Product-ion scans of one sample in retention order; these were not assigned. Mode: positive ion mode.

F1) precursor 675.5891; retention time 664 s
m_z = [82.0649, 109.1010, 184.0737, 242.2480, 259.3118, 270.3058, 271.3118, 273.3279, 289.3224, 495.5235, 497.5407, 513.5353]
abundance = [1, 1, 4, 2, 10, 2, 100, 1, 9, 1, 1, 2]

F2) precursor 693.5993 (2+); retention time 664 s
m_z = [60.0809, 86.0963, 125.0000, 184.0732, 185.0768, 242.2482, 259.3114, 270.3057, 271.3120, 289.3230, 495.5298, 513.5394]
abundance = [2, 8, 4, 100, 16, 1, 5, 1, 56, 7, 1, 3]

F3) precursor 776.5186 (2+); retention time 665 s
m_z = [57.0700, 67.0542, 71.0856, 81.0698, 86.0963, 95.0855, 109.1013, 146.9816, 184.0736, 285.2422, 489.2373, 571.4727, 593.4534, 717.4397]
abundance = [5, 6, 7, 7, 46, 10, 6, 100, 20, 8, 6, 11, 95, 15]

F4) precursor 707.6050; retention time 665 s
m_z = [86.0962, 87.0995, 142.9611, 184.0730, 185.0768, 186.0777, 372.1067, 459.8592, 707.6041]
abundance = [1, 1, 1, 8, 2, 2, 1, 1, 100]

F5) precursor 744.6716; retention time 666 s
m_z = [59.0605, 60.0557, 184.0734]
abundance = [7, 100, 3]

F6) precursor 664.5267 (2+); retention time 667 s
m_z = [60.0809, 86.0963, 104.1068, 124.9996, 184.0732]
abundance = [1, 6, 1, 3, 100]

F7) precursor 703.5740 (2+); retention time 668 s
m_z = [60.0809, 86.0963, 124.9996, 184.0731, 385.3279]
abundance = [1, 7, 3, 100, 1]

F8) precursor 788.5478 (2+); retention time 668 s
m_z = [57.0701, 67.0542, 69.0698, 71.0856, 81.0699, 83.0854, 85.1011, 95.0854, 97.1011, 109.1012, 120.9658, 121.1009, 211.0079, 603.5337]
abundance = [18, 27, 17, 15, 37, 20, 15, 39, 17, 18, 22, 12, 65, 100]

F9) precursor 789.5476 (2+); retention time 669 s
m_z = [57.0700, 67.0543, 69.0699, 71.0854, 81.0697, 83.0854, 95.0853, 97.1010, 109.1009, 184.0733, 211.0078, 601.5151, 603.5325, 604.5370]
abundance = [26, 36, 27, 34, 47, 37, 57, 26, 33, 85, 33, 23, 94, 100]

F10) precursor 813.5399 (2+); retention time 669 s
m_z = [57.0700, 67.0543, 69.0700, 71.0854, 81.0697, 95.0853, 109.1014, 120.9659, 211.0079, 341.3046, 603.5353, 625.5170, 627.5341, 628.5378]
abundance = [12, 11, 10, 12, 12, 22, 11, 32, 100, 30, 16, 10, 11, 14]

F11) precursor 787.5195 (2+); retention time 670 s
m_z = [57.0699, 67.0543, 69.0699, 81.0699, 83.0852, 85.1009, 95.0854, 109.1010, 113.0310, 120.9658, 184.0728, 211.0078, 577.5200, 599.4977]
abundance = [7, 4, 4, 3, 5, 5, 6, 5, 7, 36, 7, 100, 15, 7]

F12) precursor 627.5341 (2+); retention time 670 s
m_z = [57.0700, 67.0542, 71.0855, 79.0541, 81.0697, 83.0855, 85.1010, 91.0540, 93.0697, 95.0854, 105.0697, 109.1011, 119.0854, 341.3042]
abundance = [86, 63, 70, 34, 55, 31, 43, 58, 41, 82, 35, 45, 41, 100]

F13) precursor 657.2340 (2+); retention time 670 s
m_z = [60.0445, 121.0283, 126.0548, 138.0548, 144.0653, 167.0338, 168.0655, 179.0337, 186.0760, 197.0444, 204.0867, 274.0916, 292.1020, 358.3105]
abundance = [19, 34, 30, 38, 41, 46, 19, 16, 54, 32, 33, 100, 21, 16]

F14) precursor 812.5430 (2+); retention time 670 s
m_z = [57.0701, 67.0544, 71.0855, 81.0698, 85.1010, 91.0540, 95.0854, 105.0698, 109.1011, 119.0854, 184.0729, 264.2675, 341.3037, 627.5338]
abundance = [28, 20, 26, 34, 22, 26, 48, 22, 21, 20, 35, 28, 100, 73]

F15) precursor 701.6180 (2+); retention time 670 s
m_z = [105.0697, 117.0698, 122.0964, 131.0854, 145.1008, 159.1170, 184.0730, 201.1640, 355.2985, 367.2990, 384.3252, 401.3015, 401.3517, 665.5989]
abundance = [25, 13, 4, 16, 7, 4, 26, 3, 12, 6, 100, 4, 49, 9]

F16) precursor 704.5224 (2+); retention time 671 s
m_z = [60.0808, 86.0963, 104.1069, 124.9997, 184.0732, 185.0767]
abundance = [2, 8, 1, 4, 100, 9]

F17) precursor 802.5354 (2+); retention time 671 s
m_z = [67.0542, 81.0697, 83.0854, 86.0963, 95.0854, 120.9658, 135.1165, 146.9814, 184.0731, 211.0082, 597.4838, 619.4681, 696.9175, 743.4589]
abundance = [9, 10, 6, 46, 11, 6, 5, 100, 11, 24, 9, 82, 5, 9]

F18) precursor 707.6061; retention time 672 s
m_z = [86.0963, 104.1067, 121.0167, 125.0003, 159.9668, 184.0732, 185.0768, 186.0773, 209.0587, 309.7718, 396.4131, 441.9630, 497.8219, 707.6045]
abundance = [5, 1, 1, 1, 1, 56, 13, 6, 1, 1, 1, 1, 1, 100]

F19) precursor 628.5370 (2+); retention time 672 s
m_z = [57.0700, 67.0542, 69.0698, 71.0855, 79.0541, 81.0697, 85.1010, 91.0540, 95.0854, 109.1011, 133.1012, 341.3031, 342.3088, 628.5327]
abundance = [100, 51, 33, 77, 37, 68, 52, 91, 96, 56, 39, 55, 73, 35]

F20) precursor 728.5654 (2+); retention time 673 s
m_z = [71.0731, 86.0963, 87.0996, 146.9816, 147.9855, 184.0733, 282.2693, 505.5089, 543.4946, 544.4966, 545.5005, 668.4851, 669.4924, 728.5609]
abundance = [2, 40, 5, 53, 4, 19, 3, 5, 4, 17, 100, 4, 38, 4]

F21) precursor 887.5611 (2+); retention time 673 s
m_z = [67.0542, 71.0854, 81.0697, 83.0853, 85.1009, 95.0852, 109.1012, 121.1009, 203.0523, 265.0075, 283.0183, 341.3052, 605.5481, 627.5295]
abundance = [3, 3, 5, 3, 3, 6, 3, 2, 5, 4, 100, 4, 14, 3]

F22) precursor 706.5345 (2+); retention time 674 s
m_z = [60.0809, 86.0963, 87.0994, 104.1068, 124.9996, 184.0732, 185.0767, 186.0776]
abundance = [2, 7, 1, 1, 4, 100, 17, 3]

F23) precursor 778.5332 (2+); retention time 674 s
m_z = [67.0541, 71.0729, 74.0963, 81.0698, 86.0962, 95.0852, 109.1015, 146.9815, 184.0732, 573.4838, 591.5286, 593.5475, 595.4671, 719.4578]
abundance = [7, 6, 14, 13, 47, 15, 5, 100, 56, 11, 7, 5, 56, 7]

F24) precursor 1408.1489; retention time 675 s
m_z = [98.9840, 104.1069, 124.9996, 184.0731, 185.0766]
abundance = [2, 2, 7, 100, 5]

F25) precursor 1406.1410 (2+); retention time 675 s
m_z = [98.9838, 104.1068, 124.9996, 184.0731]
abundance = [1, 2, 5, 100]

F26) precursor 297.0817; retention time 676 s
m_z = [73.0467, 91.0572, 175.9053, 225.0424, 227.0208, 228.9996, 248.9886, 265.0186, 266.9985, 281.0502, 283.0298]
abundance = [13, 15, 1, 12, 2, 1, 1, 8, 18, 53, 100]

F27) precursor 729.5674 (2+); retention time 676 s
m_z = [86.0963, 87.0998, 91.9913, 109.1757, 146.9816, 147.9850, 184.0734, 506.5078, 544.4960, 545.5001, 546.5060, 669.4946, 670.4950, 695.3999]
abundance = [49, 11, 11, 5, 79, 9, 23, 4, 19, 31, 100, 5, 45, 5]

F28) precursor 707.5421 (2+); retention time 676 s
m_z = [60.0809, 86.0962, 87.0995, 104.1068, 124.9994, 184.0731, 185.0766, 186.0776]
abundance = [2, 8, 2, 1, 4, 100, 21, 10]

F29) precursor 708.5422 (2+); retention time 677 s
m_z = [60.0809, 86.0963, 87.0995, 104.1068, 124.9995, 184.0732, 185.0767, 186.0777, 187.0811]
abundance = [2, 9, 2, 1, 4, 100, 24, 14, 1]

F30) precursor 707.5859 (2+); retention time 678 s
m_z = [60.0809, 86.0963, 87.0995, 124.9996, 184.0731, 185.0768, 186.0778]
abundance = [2, 8, 1, 4, 100, 16, 2]

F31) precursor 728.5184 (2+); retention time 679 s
m_z = [57.0700, 67.0541, 71.0854, 81.0698, 83.0853, 85.1009, 86.0962, 95.0853, 109.1009, 146.9815, 523.4705, 545.4458, 669.4399, 728.5203]
abundance = [9, 3, 7, 4, 4, 4, 30, 8, 4, 100, 24, 30, 11, 4]

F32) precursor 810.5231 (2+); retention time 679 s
m_z = [59.0729, 86.0963, 95.0854, 124.9996, 146.9815, 184.0731, 185.0768, 186.0777, 207.9978, 222.0890, 523.4721, 545.4481, 669.4432, 728.5204]
abundance = [3, 15, 3, 5, 24, 100, 21, 9, 3, 5, 6, 8, 9, 6]

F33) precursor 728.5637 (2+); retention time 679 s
m_z = [57.0700, 71.0729, 71.0854, 81.0697, 83.0851, 85.1011, 86.0962, 95.0854, 109.1012, 146.9815, 413.2030, 523.4705, 545.4474, 669.4409]
abundance = [11, 3, 8, 5, 3, 6, 29, 9, 4, 100, 3, 25, 31, 10]

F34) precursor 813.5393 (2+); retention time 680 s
m_z = [57.0699, 71.0853, 81.0696, 86.0963, 95.0852, 109.1011, 120.9659, 146.9814, 207.9975, 211.0079, 341.3045, 545.4515, 603.5312, 628.5329]
abundance = [22, 16, 27, 18, 29, 17, 55, 44, 35, 100, 36, 17, 22, 18]

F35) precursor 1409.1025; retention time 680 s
m_z = [98.9841, 104.1068, 124.9996, 184.0731, 577.5285, 661.9185, 706.5371, 1243.7385]
abundance = [1, 2, 5, 100, 1, 1, 3, 1]

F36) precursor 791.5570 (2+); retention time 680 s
m_z = [57.0701, 67.0542, 69.0699, 71.0855, 81.0698, 83.0854, 85.1010, 95.0854, 97.1010, 109.1010, 121.1007, 603.5332, 605.5500, 606.5526]
abundance = [43, 39, 40, 43, 50, 37, 22, 73, 33, 36, 19, 100, 54, 80]

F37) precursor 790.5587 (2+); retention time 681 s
m_z = [57.0700, 67.0542, 69.0698, 71.0854, 81.0697, 83.0853, 85.1010, 95.0854, 97.1010, 109.1011, 121.1010, 123.1168, 352.2840, 605.5489]
abundance = [23, 13, 15, 20, 22, 17, 12, 34, 15, 19, 9, 9, 9, 100]

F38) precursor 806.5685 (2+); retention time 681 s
m_z = [60.0809, 86.0963, 124.9995, 184.0732, 618.5539]
abundance = [2, 9, 4, 100, 2]

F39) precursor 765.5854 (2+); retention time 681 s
m_z = [57.0700, 67.0542, 69.0698, 71.0855, 81.0698, 83.0854, 85.1012, 86.0962, 95.0853, 97.1012, 109.1010, 121.1011, 184.0732, 577.5180]
abundance = [7, 4, 5, 7, 6, 6, 4, 5, 9, 5, 4, 3, 100, 24]

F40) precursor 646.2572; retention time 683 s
m_z = [57.0700, 71.0856, 81.0699, 91.9992, 95.0854, 100.8834, 113.0188, 143.8768, 184.0796, 220.0939, 486.0175, 588.7557, 646.2615]
abundance = [49, 19, 21, 31, 31, 19, 17, 18, 22, 20, 21, 22, 100]

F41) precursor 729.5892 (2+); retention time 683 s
m_z = [57.0700, 71.0856, 81.0697, 85.1010, 86.0963, 95.0855, 124.9996, 146.9816, 147.9851, 184.0732, 524.4738, 545.4537, 546.4560, 670.4488]
abundance = [4, 5, 3, 3, 23, 4, 3, 59, 3, 100, 13, 4, 18, 7]

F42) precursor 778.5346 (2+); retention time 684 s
m_z = [57.0701, 67.0541, 81.0698, 83.0855, 86.0963, 93.0697, 95.0856, 109.1012, 121.1006, 146.9816, 184.0735, 573.4888, 595.4685, 719.4609]
abundance = [5, 4, 8, 4, 40, 7, 10, 6, 4, 100, 12, 12, 61, 11]

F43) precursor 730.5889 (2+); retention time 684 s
m_z = [60.0809, 86.0963, 124.9995, 146.9816, 184.0731, 185.0765, 547.4598]
abundance = [1, 9, 3, 5, 100, 3, 1]

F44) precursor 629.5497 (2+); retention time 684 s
m_z = [57.0701, 67.0542, 69.0699, 71.0854, 79.0542, 81.0698, 85.1011, 93.0699, 95.0854, 107.0857, 109.1010, 121.1010, 341.3043, 629.5488]
abundance = [79, 47, 30, 65, 36, 65, 46, 65, 72, 32, 45, 35, 100, 37]

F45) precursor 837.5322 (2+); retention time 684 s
m_z = [81.0696, 120.9658, 124.9370, 142.9478, 146.9815, 184.0732, 185.0760, 207.9975, 209.0011, 211.0078, 463.2191, 465.2346, 649.5090, 747.4894]
abundance = [11, 28, 28, 23, 11, 35, 10, 14, 9, 71, 86, 34, 12, 100]

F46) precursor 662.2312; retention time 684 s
m_z = [91.9987, 104.1065, 152.8101, 171.0137, 321.1660, 356.3269]
abundance = [94, 41, 38, 100, 46, 44]

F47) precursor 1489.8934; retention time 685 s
m_z = [184.0741, 365.1055, 550.1730, 568.1871, 832.6631, 833.6713, 994.7158, 995.7186, 1088.8474, 1197.7944, 1198.7976, 1242.8231, 1445.8940]
abundance = [2, 1, 1, 3, 1, 2, 13, 29, 1, 34, 100, 1, 4]

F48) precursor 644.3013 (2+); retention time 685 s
m_z = [55.0542, 57.0700, 67.0542, 69.0699, 71.0855, 79.0541, 81.0699, 83.0854, 85.1012, 93.0696, 95.0855, 97.1011, 107.0853, 109.1009]
abundance = [27, 100, 58, 38, 82, 46, 95, 60, 63, 66, 95, 34, 36, 41]

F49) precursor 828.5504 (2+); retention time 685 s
m_z = [79.0540, 81.0697, 86.0962, 91.0543, 95.0854, 146.9816, 184.0734, 207.9965, 477.2229, 623.4980, 645.4845, 699.1808, 769.4700, 776.3164]
abundance = [6, 9, 41, 4, 8, 84, 11, 5, 5, 11, 100, 4, 8, 4]

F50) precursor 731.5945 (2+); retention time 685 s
m_z = [60.0810, 86.0963, 87.0996, 104.1068, 124.9996, 146.9817, 184.0732, 185.0767, 186.0775, 264.2680]
abundance = [2, 9, 1, 1, 4, 2, 100, 16, 3, 1]

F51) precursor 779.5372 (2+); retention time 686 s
m_z = [57.0700, 69.0698, 81.0698, 83.0854, 86.0963, 95.0855, 109.1012, 146.9816, 184.0730, 574.4882, 591.5354, 595.4703, 596.4723, 720.4615]
abundance = [11, 12, 14, 14, 44, 19, 10, 100, 16, 12, 46, 11, 65, 13]

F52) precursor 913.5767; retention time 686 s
m_z = [71.0856, 81.0698, 95.0853, 97.1006, 109.1010, 184.0731, 203.0520, 265.0077, 283.0183, 375.6840, 631.5618, 653.5447, 749.9734, 849.1490]
abundance = [3, 4, 7, 3, 3, 4, 4, 4, 100, 3, 10, 5, 3, 3]

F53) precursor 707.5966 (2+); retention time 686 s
m_z = [60.0808, 86.0962, 124.9997, 184.0731, 185.0768]
abundance = [1, 7, 3, 100, 13]

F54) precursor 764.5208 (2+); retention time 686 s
m_z = [67.0541, 69.0698, 79.0541, 81.0697, 83.0853, 91.0542, 93.0697, 95.0855, 109.1014, 121.1011, 184.0733, 337.2725, 339.2894, 623.5040]
abundance = [63, 46, 38, 67, 34, 38, 49, 71, 43, 33, 100, 46, 65, 91]

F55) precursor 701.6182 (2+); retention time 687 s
m_z = [57.0701, 105.0697, 117.0692, 131.0854, 145.1012, 173.1333, 184.0732, 201.1643, 286.2191, 355.2995, 367.2982, 384.3251, 401.3518, 665.5905]
abundance = [4, 20, 10, 14, 7, 3, 10, 3, 3, 16, 5, 100, 43, 8]

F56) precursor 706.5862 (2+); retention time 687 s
m_z = [60.0808, 86.0962, 104.1069, 124.9996, 184.0730, 185.0765]
abundance = [1, 7, 1, 3, 100, 3]

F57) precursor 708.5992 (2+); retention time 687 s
m_z = [60.0810, 86.0963, 87.0994, 104.1067, 124.9995, 184.0731, 185.0767, 186.0778]
abundance = [2, 9, 1, 1, 4, 100, 20, 5]

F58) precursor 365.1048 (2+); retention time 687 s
m_z = [57.0699, 69.0695, 87.2863, 174.0484, 174.4130, 174.5455, 174.6178, 185.0418, 196.4725, 203.0522, 205.9570, 213.9384, 340.9957, 365.1042]
abundance = [3, 1, 2, 2, 2, 2, 2, 33, 2, 90, 2, 2, 2, 100]

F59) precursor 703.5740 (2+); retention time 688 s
m_z = [60.0807, 86.0963, 104.1066, 124.9995, 184.0731]
abundance = [2, 7, 1, 3, 100]

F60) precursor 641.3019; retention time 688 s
m_z = [57.0699, 67.0544, 71.0855, 81.0699, 85.1012, 93.8912, 95.0854, 97.1013, 103.0276, 111.1172, 137.1314, 148.9128, 292.6967, 637.8738]
abundance = [79, 40, 71, 72, 51, 41, 100, 60, 37, 41, 38, 39, 46, 44]

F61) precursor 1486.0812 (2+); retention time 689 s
m_z = [109.1010, 121.1006, 135.1169, 146.9815, 184.0728, 198.0880, 439.2195, 441.2349, 549.4865, 571.4679, 572.4722, 695.4606, 754.5334, 755.5297]
abundance = [3, 3, 2, 100, 4, 9, 3, 3, 42, 98, 3, 71, 79, 3]

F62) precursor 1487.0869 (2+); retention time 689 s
m_z = [123.1164, 146.9815, 147.9854, 184.0730, 198.0882, 439.2211, 549.4872, 550.4886, 571.4680, 572.4724, 695.4609, 696.4645, 754.5347, 755.5380]
abundance = [3, 100, 3, 8, 7, 3, 28, 15, 62, 37, 45, 33, 47, 39]

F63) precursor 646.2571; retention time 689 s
m_z = [50.9266, 99.0201, 243.0519, 353.9101, 425.0969, 646.2565]
abundance = [28, 42, 42, 42, 55, 100]

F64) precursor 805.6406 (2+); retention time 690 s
m_z = [58.0652, 59.0730, 74.0963, 86.0964, 91.9918, 146.9816, 184.0732, 198.0893, 617.5472, 622.4844]
abundance = [4, 2, 100, 3, 1, 7, 3, 2, 1, 4]

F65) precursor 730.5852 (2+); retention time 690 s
m_z = [60.0809, 71.0729, 86.0962, 87.0996, 91.9980, 124.9999, 146.9815, 147.9844, 184.0731, 185.0767, 525.5349, 546.5153, 547.5158, 671.5073]
abundance = [2, 2, 23, 3, 2, 3, 32, 2, 100, 8, 6, 6, 32, 21]

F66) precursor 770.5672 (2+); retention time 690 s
m_z = [60.0807, 86.0963, 104.1068, 124.9996, 162.9554, 184.0732, 711.4324]
abundance = [2, 14, 1, 3, 9, 100, 2]

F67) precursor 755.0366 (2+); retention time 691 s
m_z = [57.0699, 71.0854, 81.0697, 83.0853, 86.0964, 95.0853, 97.1015, 121.1008, 146.9816, 549.4883, 550.4858, 571.4679, 572.4736, 695.4576]
abundance = [4, 5, 5, 5, 33, 6, 3, 3, 100, 12, 6, 30, 12, 7]

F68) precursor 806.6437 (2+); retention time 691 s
m_z = [60.0808, 74.0963, 86.0962, 104.1070, 124.9996, 184.0731]
abundance = [2, 13, 10, 1, 4, 100]

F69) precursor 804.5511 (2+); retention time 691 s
m_z = [81.0697, 83.0853, 86.0962, 95.0852, 109.1009, 121.1007, 146.9815, 184.0730, 339.2874, 599.4999, 619.5939, 621.4835, 745.4744, 804.5494]
abundance = [10, 6, 52, 9, 5, 7, 100, 18, 5, 16, 6, 79, 11, 5]

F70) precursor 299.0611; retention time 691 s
m_z = [73.0468, 91.0571, 95.0856, 192.9793, 267.0168, 268.9965, 283.0491, 285.0269, 299.0626]
abundance = [6, 13, 7, 7, 14, 19, 45, 100, 42]

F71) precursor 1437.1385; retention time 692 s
m_z = [104.1068, 124.9998, 184.0731, 198.0892, 732.5466, 803.9855]
abundance = [2, 6, 100, 1, 3, 1]

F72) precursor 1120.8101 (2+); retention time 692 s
m_z = [198.0887, 313.2729, 439.2219, 441.2371, 549.4868, 550.4900, 571.4684, 572.4720, 573.4798, 695.4605, 696.4641, 754.5341, 755.5383, 756.5443]
abundance = [3, 4, 4, 3, 30, 10, 99, 28, 2, 70, 22, 100, 33, 4]

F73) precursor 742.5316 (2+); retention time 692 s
m_z = [57.0699, 71.0853, 81.0697, 83.0853, 86.0963, 95.0854, 109.1011, 146.9815, 184.0726, 537.4880, 546.5095, 559.4663, 599.4966, 683.4589]
abundance = [9, 7, 9, 8, 34, 12, 7, 100, 22, 17, 6, 29, 8, 10]

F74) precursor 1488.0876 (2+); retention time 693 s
m_z = [146.9814, 184.0731, 198.0887, 549.4867, 550.4907, 571.4683, 572.4717, 573.4742, 695.4598, 696.4633, 697.4686, 754.5339, 755.5353, 756.5433]
abundance = [100, 25, 11, 14, 18, 53, 46, 18, 29, 33, 15, 33, 40, 19]

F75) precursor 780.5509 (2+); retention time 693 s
m_z = [67.0541, 69.0697, 81.0697, 83.0854, 86.0962, 95.0856, 97.1010, 109.1008, 135.1165, 146.9815, 184.0731, 575.5015, 597.4828, 721.4725]
abundance = [6, 8, 7, 6, 40, 8, 6, 6, 5, 100, 37, 17, 40, 8]

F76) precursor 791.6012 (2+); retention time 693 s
m_z = [57.0700, 67.0543, 69.0698, 71.0854, 81.0698, 83.0853, 85.1010, 95.0854, 97.1011, 109.1009, 184.0731, 603.5338, 605.5493, 606.5522]
abundance = [11, 9, 8, 11, 14, 10, 9, 21, 10, 10, 100, 10, 19, 35]

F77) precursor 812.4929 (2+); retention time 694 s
m_z = [71.0853, 86.0962, 95.0852, 110.0209, 120.9658, 146.9814, 207.9977, 341.3042, 549.4847, 571.4691, 605.5483, 627.5323, 695.4571, 754.5330]
abundance = [8, 19, 12, 10, 28, 56, 100, 8, 9, 30, 12, 15, 19, 14]

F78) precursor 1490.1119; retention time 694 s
m_z = [104.1064, 124.9997, 146.9813, 184.0730, 198.0886, 732.5493, 758.5634, 1198.7869, 1199.8109]
abundance = [1, 5, 2, 100, 2, 3, 2, 3, 3]

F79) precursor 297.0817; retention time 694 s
m_z = [73.0467, 89.0399, 91.0572, 161.8058, 225.0423, 227.0218, 229.0009, 251.0008, 265.0190, 266.9980, 281.0502, 283.0298, 297.0807]
abundance = [13, 1, 15, 1, 12, 2, 2, 2, 10, 16, 51, 100, 1]

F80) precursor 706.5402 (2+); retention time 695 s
m_z = [60.0808, 86.0963, 124.9996, 184.0732, 185.0768]
abundance = [1, 7, 3, 100, 9]

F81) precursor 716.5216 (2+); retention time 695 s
m_z = [67.0541, 69.0698, 81.0697, 83.0854, 95.0853, 97.1011, 109.1009, 111.1164, 121.1010, 123.1164, 135.1165, 184.0731, 237.2210, 575.5020]
abundance = [15, 25, 24, 23, 28, 15, 16, 8, 14, 8, 13, 56, 8, 100]

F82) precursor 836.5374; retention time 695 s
m_z = [71.0855, 83.0854, 86.0963, 91.9911, 95.0857, 123.1168, 135.1166, 146.9816, 184.0733, 313.2726, 549.4853, 571.4681, 695.4615, 754.5346]
abundance = [4, 4, 33, 5, 4, 4, 4, 100, 53, 4, 18, 59, 32, 25]

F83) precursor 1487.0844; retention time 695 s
m_z = [146.9816, 184.0734, 198.0880, 204.0869, 313.2742, 549.4883, 550.4854, 571.4681, 572.4727, 695.4604, 696.4644, 754.5334, 755.5322, 1038.6613]
abundance = [100, 8, 8, 8, 5, 22, 7, 69, 51, 48, 35, 44, 40, 5]

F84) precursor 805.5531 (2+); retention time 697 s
m_z = [57.0700, 74.0963, 81.0698, 86.0962, 87.0995, 95.0855, 109.1010, 146.9816, 184.0732, 314.2761, 600.5076, 621.4810, 622.4875, 746.4780]
abundance = [6, 50, 9, 43, 6, 9, 5, 100, 19, 5, 11, 11, 89, 10]

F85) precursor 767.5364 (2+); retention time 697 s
m_z = [57.0700, 71.0855, 79.0541, 81.0698, 85.1011, 86.0963, 95.0854, 146.9816, 184.0732, 571.4677, 579.5298, 597.4856, 624.5065, 626.5051]
abundance = [41, 30, 24, 34, 23, 47, 43, 100, 100, 24, 22, 21, 56, 29]

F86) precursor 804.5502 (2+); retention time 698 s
m_z = [57.0701, 71.0729, 71.0855, 81.0697, 86.0963, 91.0541, 95.0853, 146.9815, 313.2729, 489.2371, 599.5042, 621.4837, 745.4731, 804.5474]
abundance = [6, 5, 6, 6, 47, 5, 6, 100, 10, 6, 12, 96, 15, 4]

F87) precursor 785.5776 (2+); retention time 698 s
m_z = [60.0809, 86.0963, 87.0995, 91.9913, 104.1069, 124.9995, 184.0732, 185.0768, 186.0777, 187.0805]
abundance = [2, 10, 3, 1, 2, 4, 100, 28, 20, 2]

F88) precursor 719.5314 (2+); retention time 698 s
m_z = [67.0543, 69.0698, 81.0699, 83.0853, 86.0963, 95.0853, 97.1013, 109.1008, 121.1012, 135.1169, 184.0731, 576.5049, 577.5081, 578.5142]
abundance = [9, 16, 13, 10, 10, 13, 13, 7, 7, 8, 100, 47, 8, 21]

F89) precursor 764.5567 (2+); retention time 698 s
m_z = [57.0700, 67.0542, 71.0854, 79.0541, 81.0697, 85.1011, 91.0540, 93.0698, 95.0854, 109.1009, 119.0854, 131.0854, 184.0731, 623.5022]
abundance = [33, 27, 28, 15, 27, 20, 28, 20, 38, 21, 14, 17, 72, 100]

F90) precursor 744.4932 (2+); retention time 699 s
m_z = [67.0543, 69.0699, 81.0697, 86.0963, 93.0697, 95.0854, 120.9660, 146.9812, 164.0081, 184.0732, 279.2682, 461.2053, 603.4734, 701.4517]
abundance = [12, 11, 17, 10, 11, 15, 64, 17, 56, 100, 18, 13, 37, 28]

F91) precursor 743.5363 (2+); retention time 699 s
m_z = [57.0701, 71.0855, 81.0696, 83.0852, 85.1011, 86.0963, 95.0854, 146.9815, 184.0731, 313.2729, 314.2770, 538.4916, 560.4724, 600.5059]
abundance = [28, 24, 18, 15, 19, 32, 30, 100, 47, 27, 27, 21, 31, 34]

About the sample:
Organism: Homo sapiens
MS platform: Thermo Q Exactive Orbitrap
Treatment: 13C3 serine tracer
Method: reversed phase C18, positive mode
Time: 24 hours
Strain: A549
Material: lung cancer cells
Genotype: wild type
Dataset: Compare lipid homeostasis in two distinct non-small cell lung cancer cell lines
